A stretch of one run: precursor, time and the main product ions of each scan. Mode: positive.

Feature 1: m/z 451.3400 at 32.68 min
mz: 123.0328 169.0793 329.2903 377.3734 391.2942 392.3629 393.3495 395.3585 405.4618 407.2529 415.4764 419.4829 433.4129 434.3523
norm. int.: 3.5 5.2 5.5 4.0 11.5 7.6 8.1 5.6 9.3 3.9 11.9 6.5 100.0 9.0

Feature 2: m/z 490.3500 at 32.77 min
mz: 151.0666 273.1013 329.1812 430.5051 433.3211 434.3033 455.2543 471.9212 472.6700 473.4061
norm. int.: 3.1 22.7 6.2 2.3 2.6 9.9 13.9 5.2 22.5 100.0

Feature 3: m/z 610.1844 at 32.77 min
mz: 149.0449 167.0554 221.0841 225.0434 239.0947 266.9987 281.0511 285.0096 299.0618 344.9765 355.0699 400.9846 415.0362 418.9952
norm. int.: 18.8 4.7 27.1 2.9 16.3 3.8 13.6 31.5 22.5 5.3 100.0 12.3 11.0 8.1

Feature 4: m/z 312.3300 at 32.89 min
mz: 311.2262 311.3154 312.1721 312.2053 312.2205 312.2534 312.3260 312.3610
norm. int.: 0.5 15.7 0.6 0.5 0.7 1.2 100.0 23.0

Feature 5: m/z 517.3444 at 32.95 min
mz: 387.2664 405.3463 443.3402 460.4569 461.3467 462.1182 474.4293 499.5014
norm. int.: 3.2 6.0 13.5 3.0 100.0 2.3 5.0 15.1

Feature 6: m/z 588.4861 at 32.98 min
mz: 476.5154 483.4803 512.5023 528.4531 529.5663 530.5256 543.5314 544.5658 552.7446 553.5512 556.4723 569.6225 570.5213 571.5162
norm. int.: 17.7 15.7 8.5 8.3 14.2 73.2 14.4 8.3 8.6 11.3 11.7 9.9 100.0 46.2

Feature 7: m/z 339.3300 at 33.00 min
mz: 137.1449 167.1945 199.1998 213.2003 227.1873 241.2153 255.2953 283.2774 293.2560 297.3326 303.3428 311.2752 321.3701 322.3689
norm. int.: 3.1 3.4 4.0 5.9 7.2 6.8 10.8 16.8 4.4 3.1 27.9 4.0 100.0 5.2

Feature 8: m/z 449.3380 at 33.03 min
mz: 123.1352 229.1458 347.4159 375.4315 389.3568 391.3665 393.2981 403.2739 413.4227 417.4609 419.5022 430.7764 431.4252 432.3414
norm. int.: 4.5 4.8 5.3 6.4 22.8 9.3 8.7 6.9 9.5 5.5 5.3 7.6 100.0 9.9

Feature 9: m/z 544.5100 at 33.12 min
mz: 140.1354 293.3500 405.4281 406.4367 413.4183 431.4657 432.4749 433.4510 487.5046 488.4000 489.4495 509.6229 526.5085 527.4047
norm. int.: 6.0 4.2 40.3 3.6 2.6 6.0 100.0 7.6 4.1 16.0 3.8 2.1 13.1 10.9

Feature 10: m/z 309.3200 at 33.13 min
mz: 99.1123 109.0540 111.0752 123.0954 125.1198 137.1601 139.1442 151.1438 169.1992 179.2167 197.2325 263.3304 291.2760 292.1425
norm. int.: 8.9 17.1 19.9 17.5 8.8 17.5 7.0 16.8 6.1 7.6 7.2 10.1 100.0 10.7

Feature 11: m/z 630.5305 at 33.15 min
mz: 363.3391 475.5032 476.4969 518.4442 519.1984 615.5945
norm. int.: 2.6 7.6 11.3 100.0 4.8 2.4

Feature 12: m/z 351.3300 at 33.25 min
mz: 197.1732 207.2202 221.2381 225.1691 239.2533 249.2745 253.2364 267.2746 281.2870 295.3126 305.3548 315.3393 321.3484 333.3810
norm. int.: 6.8 12.0 6.6 6.5 8.1 7.1 8.6 13.6 8.4 8.5 17.6 13.3 15.4 100.0

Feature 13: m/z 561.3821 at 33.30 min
mz: 473.3531 487.4986 500.7920 501.4623 502.5103 503.4429 505.4776 515.5926 517.5272 525.7043 529.5674 542.7017 543.5020 544.5305
norm. int.: 6.9 7.3 7.0 35.2 27.4 27.3 8.7 7.1 8.3 7.1 7.2 26.3 100.0 16.3

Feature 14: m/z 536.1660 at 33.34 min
mz: 104.1071 149.0449 167.0554 184.0733 221.0841 223.0635 225.0428 239.0948 281.0511 299.0617 341.0177 344.9763 359.0285 415.0364
norm. int.: 14.1 64.1 20.2 8.5 11.0 8.7 6.9 6.8 59.6 100.0 7.3 32.4 14.6 17.0

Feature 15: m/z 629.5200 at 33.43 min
mz: 363.3120 475.4865 476.4737 501.5529 518.4922 558.6439 615.5730
norm. int.: 5.2 16.2 21.9 4.1 100.0 3.2 6.6

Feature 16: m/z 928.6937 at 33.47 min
mz: 227.2121 228.2422 271.2658 359.3741 910.8915 911.8149
norm. int.: 100.0 2.1 5.3 6.4 2.6 10.1

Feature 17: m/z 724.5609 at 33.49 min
mz: 106.8831 133.0855 166.9897 171.1375 184.0732 199.1690 210.9891 227.1998 244.0918 339.3098 518.4009 554.2972 630.5283 692.4760
norm. int.: 6.6 4.9 4.3 8.9 24.7 8.9 4.4 13.9 4.3 4.8 15.7 6.1 100.0 6.7

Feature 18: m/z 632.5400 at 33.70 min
mz: 364.3486 476.5132 477.5184 478.5027 518.5208 519.5366 520.5050 560.6642 617.6845
norm. int.: 3.1 11.8 18.4 8.2 13.7 79.9 100.0 2.3 2.3

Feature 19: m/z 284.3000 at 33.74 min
mz: 125.1135 178.1732 210.2430 223.1968 224.2615 225.2454 226.2022 238.1541 241.2849 242.1673 247.2401 250.2163 266.2014 267.1777
norm. int.: 5.5 9.1 8.2 7.0 66.8 19.0 9.1 13.5 9.4 11.8 6.1 6.3 100.0 47.5

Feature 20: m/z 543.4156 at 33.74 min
mz: 123.1167 124.1201 125.1232 284.2668 285.2696 301.2932 340.3206 341.3237 342.3268 343.3297 431.2336 431.3381 487.2964 500.3184
norm. int.: 40.6 25.6 6.8 8.7 7.7 5.2 32.9 92.0 100.0 69.3 5.3 6.3 9.5 5.4

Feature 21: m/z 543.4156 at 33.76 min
mz: 285.2070 340.3385 341.3209 342.3415 343.2851 423.3410 431.3503 483.4727 485.3904 487.1936 500.4926 508.4013 525.3854 526.4255
norm. int.: 6.3 40.7 95.3 100.0 32.0 6.7 14.5 6.9 7.3 22.0 10.3 6.1 38.7 9.6

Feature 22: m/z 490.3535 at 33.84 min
mz: 151.1705 329.2059 378.4599 431.4887 432.5092 433.3802 434.3195 454.4780 455.3581 471.7431 473.3920
norm. int.: 7.0 13.3 3.5 2.4 2.5 2.4 4.6 3.8 17.6 5.2 100.0

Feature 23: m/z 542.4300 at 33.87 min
mz: 123.1168 124.1200 283.2627 284.2663 285.2693 300.2891 301.2926 302.2955 340.3209 341.3239 342.3268 367.3392 368.3429 542.4304
norm. int.: 37.6 18.8 3.8 6.2 2.8 3.8 5.3 2.8 36.2 72.5 56.2 3.3 2.3 100.0

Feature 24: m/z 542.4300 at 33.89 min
mz: 123.1117 283.3141 284.3005 285.2656 300.3423 301.3304 340.4131 341.3962 342.3733 367.4208 423.5101
norm. int.: 2.3 2.4 4.4 2.2 2.6 4.0 49.4 100.0 48.3 2.3 3.3

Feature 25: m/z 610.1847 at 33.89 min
mz: 149.0448 167.0553 221.0840 225.0424 239.0946 266.9987 281.0510 285.0095 299.0616 344.9760 355.0696 400.9845 415.0360 418.9950
norm. int.: 18.2 5.8 27.0 3.0 16.8 3.6 13.3 32.7 23.9 5.8 100.0 11.9 10.3 8.5

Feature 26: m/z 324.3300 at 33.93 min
mz: 109.1425 111.0363 142.0671 184.2081 198.2293 212.2655 226.2871 240.2095 254.2281 268.2436 282.3161 289.2860 306.3083 307.3226
norm. int.: 2.8 3.2 3.2 4.8 5.8 4.4 6.6 5.7 5.9 5.2 22.5 46.3 9.7 100.0

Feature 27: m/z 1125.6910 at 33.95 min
mz: 386.3890 524.4803 575.3955 695.4252 707.4048 787.9774 789.5671 818.8939 822.2257 953.6160 1065.3204 1089.6666 1107.8358 1109.0411
norm. int.: 88.1 83.4 87.1 74.1 99.3 73.4 75.5 80.6 67.8 67.4 99.4 100.0 89.1 79.2

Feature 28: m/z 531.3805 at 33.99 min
mz: 109.1010 123.1165 151.1476 227.0827 264.9149 269.0938 321.1255 325.1594 363.1366 377.1878 419.1974 433.2494 475.2585 489.3116
norm. int.: 5.7 4.7 3.9 8.8 4.8 5.9 6.6 6.4 10.7 100.0 96.7 62.4 45.6 9.0

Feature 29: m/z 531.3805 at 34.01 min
mz: 419.2012 457.4927 471.4376 473.4634 474.7074 475.3512 489.4059 496.2747 499.4162 513.4991 514.5500
norm. int.: 6.3 2.4 3.3 3.2 6.0 100.0 5.1 2.1 2.7 29.6 4.0

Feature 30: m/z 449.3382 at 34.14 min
mz: 123.0827 151.0719 335.2642 375.3423 389.3564 391.3387 393.3485 403.4901 413.3894 417.5013 421.4659 431.3929 432.2072 433.1331
norm. int.: 5.9 2.7 3.4 5.8 21.6 8.7 3.6 5.5 10.9 3.4 3.8 100.0 9.3 3.4

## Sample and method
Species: Homo sapiens
MS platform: LTQ Orbitrap Velos
Sample: time: 48 h; treatment: mock infection (control); method: lipidomics LC-MS/MS, HSST3 column, positive mode; material: primary lung fibroblasts
Study: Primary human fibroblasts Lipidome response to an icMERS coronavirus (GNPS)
